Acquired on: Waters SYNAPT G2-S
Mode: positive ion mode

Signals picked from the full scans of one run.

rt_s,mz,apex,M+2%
28,182.963,3.4e5,-
28,242.995,1.1e5,-
28,198.940,8.5e4,-
28,129.015,5.2e4,14
28,110.009,4.2e4,-
28,303.027,2.2e4,-
28,185.962,1.1e4,-
28,214.917,9.8e3,-
28,101.020,7.9e3,-
28,111.010,7.5e3,-
29,309.166,1.8e4,-
33,381.079,1.4e5,7
33,143.082,1.2e5,-
33,118.087,1.9e4,-
33,705.184,1.8e4,11
33,225.123,1.2e4,-
34,365.105,7.5e4,3
34,543.132,2.7e4,11
34,114.066,1.6e4,-
34,527.158,1.5e4,-
34,198.088,1.3e4,-
34,189.124,1.1e4,-
35,229.119,4.5e4,-
35,140.071,3.4e4,-
35,127.051,2.8e4,-
35,283.042,1.2e4,-
35,170.093,1.1e4,-
37,215.016,7.1e4,-
37,212.103,2.9e4,-
37,130.050,2.0e4,-
37,211.069,1.8e4,-
37,173.092,1.3e4,-
37,189.087,1.1e4,-
37,407.032,8.4e3,-
38,123.056,1.4e4,-
38,116.071,1.2e4,-
38,174.088,1.2e4,-
39,146.093,1.9e5,1
39,136.062,5.8e4,-
39,231.098,3.0e4,-
39,165.103,2.6e4,-
39,152.057,2.0e4,-
39,196.061,1.7e4,-
39,314.123,1.7e4,-
39,114.055,1.5e4,-
39,128.082,8.9e3,-
39,213.087,8.3e3,-
39,302.087,7.6e3,-
39,121.040,7.4e3,-
40,259.129,7.6e4,-
40,469.105,3.2e4,-
40,213.123,2.6e4,-
40,543.131,1.8e4,-
40,361.172,1.7e4,-
40,167.093,1.6e4,-
40,527.158,1.1e4,-
40,223.108,7.7e3,-
42,217.130,2.0e5,-
42,204.123,6.7e4,-
42,186.088,3.1e4,-
42,267.059,3.0e4,-
42,209.056,2.1e4,-
42,269.124,1.1e4,-
42,321.116,1.1e4,-
42,191.045,1.1e4,-
42,200.103,1.1e4,-
42,337.089,9.5e3,-
42,258.108,9.2e3,-
43,158.118,1.9e6,-
43,139.050,1.2e5,-
43,229.155,6.3e4,-
43,314.123,5.6e4,-
43,150.078,4.7e4,-
43,130.087,3.6e4,-
43,124.040,1.6e4,-
43,294.145,1.6e4,-
43,188.103,1.5e4,-
43,356.134,1.3e4,-
43,138.092,1.3e4,-
43,245.150,1.1e4,-
43,121.065,1.1e4,-
43,156.066,1.0e4,-
43,348.070,8.4e3,-
43,331.161,7.6e3,-
44,166.073,1.4e5,-
44,190.119,2.6e4,-
44,262.128,2.2e4,-
44,283.140,2.1e4,-
44,230.125,1.7e4,-
44,343.161,1.1e4,-
44,137.046,1.0e4,-
44,424.181,8.5e3,-
44,138.055,7.6e3,-
45,123.056,4.9e4,-
45,301.151,4.7e4,-
45,133.032,4.5e4,-
45,228.098,3.6e4,-
45,150.058,2.8e4,-
45,342.155,2.8e4,-
45,212.053,9.8e3,-
